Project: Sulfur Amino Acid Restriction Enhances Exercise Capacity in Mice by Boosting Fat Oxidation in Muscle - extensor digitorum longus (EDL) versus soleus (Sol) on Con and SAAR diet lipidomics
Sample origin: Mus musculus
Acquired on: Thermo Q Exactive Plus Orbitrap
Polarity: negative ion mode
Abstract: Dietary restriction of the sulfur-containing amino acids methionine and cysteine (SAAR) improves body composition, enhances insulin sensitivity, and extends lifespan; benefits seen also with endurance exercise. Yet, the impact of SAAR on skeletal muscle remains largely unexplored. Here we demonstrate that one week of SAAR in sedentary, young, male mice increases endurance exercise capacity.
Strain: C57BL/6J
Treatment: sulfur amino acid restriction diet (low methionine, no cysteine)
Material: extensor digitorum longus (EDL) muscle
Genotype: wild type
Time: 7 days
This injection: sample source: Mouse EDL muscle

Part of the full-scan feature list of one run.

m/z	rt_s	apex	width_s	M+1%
761.848	839	1.5e6	14	50
866.586	840	5.1e7	33	51
916.605	840	3.0e6	12	59
789.612	843	1.8e7	17	48
515.410	843	2.0e6	10	31
774.637	843	1.4e6	12	40
738.508	845	1.2e7	18	46
771.661	845	4.0e6	12	52
700.324	846	1.3e8	12	32
452.094	846	7.2e6	11	26
312.291	846	2.6e6	11	19
640.304	846	1.7e6	11	29
686.310	846	1.5e6	12	33
516.288	846	1.4e6	11	28
703.299	846	1.3e6	12	-
842.590	847	2.2e7	24	54
770.512	847	7.5e6	15	54
792.575	849	4.7e7	14	46
682.334	849	3.9e6	11	35
409.405	850	4.1e6	15	35
523.310	850	1.3e6	11	37
621.582	851	1.3e6	11	47
788.524	853	1.4e8	14	50
848.581	853	1.3e7	14	51
878.591	853	5.1e6	17	56
830.590	853	1.8e6	18	53
740.524	854	7.7e6	15	39
339.327	856	2.5e7	11	24
765.527	856	1.2e7	15	-
838.539	857	1.5e7	12	52
854.592	857	1.5e6	17	63
824.580	857	1.4e6	15	51
818.591	860	1.5e8	15	49
850.593	860	3.1e6	26	53
591.572	861	3.7e6	12	46
900.593	861	2.0e6	15	50
794.547	861	1.6e6	15	41
759.626	864	2.1e7	33	51
739.657	864	5.5e6	35	47
517.426	865	1.9e7	8	36
423.420	865	3.0e6	15	32
814.539	865	2.5e6	17	51
859.587	865	1.3e6	37	69
776.523	867	9.4e6	17	52
745.864	869	1.5e6	15	49
746.513	871	2.6e8	14	47
828.515	871	2.4e6	12	45
747.164	871	1.6e6	12	45
718.315	872	2.3e8	11	32
694.271	872	3.5e7	8	29
698.514	872	6.4e6	11	44
312.291	872	4.9e6	11	22
311.169	872	4.3e6	10	19
421.226	872	4.2e6	11	23
721.289	872	3.8e6	8	31
325.184	872	3.7e6	10	22
297.153	872	2.6e6	8	14
339.200	872	2.6e6	10	31
265.148	872	2.1e6	10	13
717.700	872	1.4e6	11	32
722.513	874	1.9e7	10	45
715.612	874	2.3e6	51	43
718.930	874	1.3e6	10	-
776.579	874	1.2e6	17	-
716.524	875	9.7e6	12	42
577.448	875	1.3e6	11	40
501.394	876	1.6e6	10	38
892.607	878	1.0e8	14	57
772.528	878	5.6e7	14	52
596.526	878	4.3e6	14	41
974.609	878	1.4e6	15	57
844.607	879	3.8e7	18	52
724.526	879	3.1e6	19	45
749.530	881	1.3e7	19	29
814.332	881	1.8e6	28	41
868.607	882	3.2e7	15	52
832.607	885	1.7e6	15	51
353.342	886	5.4e6	10	24
790.539	892	4.0e8	18	51
622.542	893	1.6e7	12	43
625.516	893	5.7e6	11	39
598.497	893	2.3e6	12	42
562.521	894	1.4e6	12	45
817.642	894	1.2e6	24	-
742.539	896	1.7e7	18	44
637.360	896	1.1e7	11	54
760.530	896	3.5e6	24	51
766.540	897	4.5e7	14	47
872.542	900	3.0e6	22	50
543.441	900	1.9e6	10	38
816.553	901	5.2e6	11	52
723.662	901	3.1e6	46	52
642.568	901	2.1e6	10	37
783.559	901	1.5e6	10	62
663.629	901	1.4e6	11	46
870.622	903	5.3e6	12	57
820.607	903	5.2e6	11	51
710.315	903	1.3e6	11	27
595.542	904	1.8e7	12	41
610.542	904	7.5e6	10	43
598.517	904	3.0e6	11	39
613.516	904	1.9e6	11	38
906.622	904	1.6e6	11	59
700.529	905	1.8e7	11	45
793.554	905	1.4e7	39	-
832.324	907	1.3e7	12	33
762.544	907	1.3e6	14	47
563.341	910	5.5e7	11	49
846.623	910	3.0e7	12	52
451.452	911	3.9e6	15	32
633.619	911	3.4e6	11	48
769.558	911	2.2e6	15	28
561.453	911	1.4e6	11	33
726.545	914	1.7e7	15	48
869.675	914	3.5e6	15	55
367.358	915	2.0e7	11	26
804.554	915	1.2e7	14	50
859.588	915	3.1e6	42	66
697.505	915	1.5e6	11	52
843.593	915	1.4e6	43	-
774.544	918	1.1e8	14	49
759.626	918	3.5e7	43	52
739.657	918	7.1e6	46	50
780.554	918	1.2e6	17	54
856.547	919	3.3e6	17	53
896.635	919	1.5e6	28	56
545.457	921	2.2e7	10	37
649.505	921	1.9e6	12	42
621.474	921	1.5e6	17	-
750.545	922	1.1e7	15	50
746.346	922	2.5e6	8	35
465.467	923	2.3e6	17	32
744.555	925	7.9e6	12	46
872.638	925	3.0e6	15	59
605.479	926	2.2e6	11	38
678.529	928	3.8e6	14	39
624.558	929	2.9e8	11	42
627.532	929	6.4e7	17	41
600.513	929	5.5e7	17	41
564.537	929	2.5e7	11	40
724.519	929	7.0e6	14	51
610.542	929	4.7e6	11	41
820.776	929	1.5e6	11	54
848.808	929	1.3e6	11	48
529.426	929	1.2e6	10	30
776.557	930	2.4e7	28	48
794.567	930	5.1e6	29	48
858.562	930	1.6e6	18	-
723.520	930	1.3e6	11	-
699.604	935	3.0e6	10	49
675.521	935	1.9e6	8	43
719.587	939	7.7e6	15	51
715.614	939	5.1e6	19	47
770.571	939	2.5e6	12	50
702.579	939	1.5e6	11	43
735.582	940	2.7e7	17	49
818.570	940	8.3e6	10	49
421.227	940	4.4e6	14	21
788.560	940	4.0e6	8	51
311.169	940	3.5e6	11	-
601.462	940	3.2e6	7	38
325.184	940	3.1e6	11	23
821.631	940	3.0e6	10	49
625.506	940	2.8e6	12	41
499.308	940	2.5e6	7	37
265.148	940	2.0e6	11	13
297.153	940	1.7e6	10	19
752.558	940	1.5e6	11	56
845.676	941	1.9e7	12	52
746.606	941	1.1e7	17	49
702.545	941	7.1e6	10	45
381.374	941	6.8e6	17	28
844.587	941	4.7e6	10	60
848.650	941	3.5e6	12	70
847.647	943	3.5e6	12	-
874.661	943	2.1e6	24	57
726.638	943	1.6e6	18	-
718.575	943	1.6e6	18	-
762.601	944	3.4e7	19	51
871.691	944	2.8e7	15	54
834.624	944	1.0e7	10	51
742.632	944	5.7e6	22	-
861.642	944	4.6e6	11	56
614.529	944	3.2e6	14	42
705.677	944	2.6e6	10	51
798.645	944	2.5e6	14	55
629.548	944	2.0e6	7	38
602.529	944	1.5e6	8	43
858.668	946	8.8e6	14	49
641.548	946	4.4e6	14	40
953.694	946	2.1e6	17	56
728.561	951	2.2e7	14	46
623.574	951	1.9e7	13	42
699.522	951	1.9e7	10	47
638.573	951	7.6e6	14	45
626.548	951	4.4e6	10	38
738.346	951	2.6e6	11	33
599.529	951	1.9e6	11	36
884.683	951	1.6e6	15	51
810.563	951	1.6e6	14	49
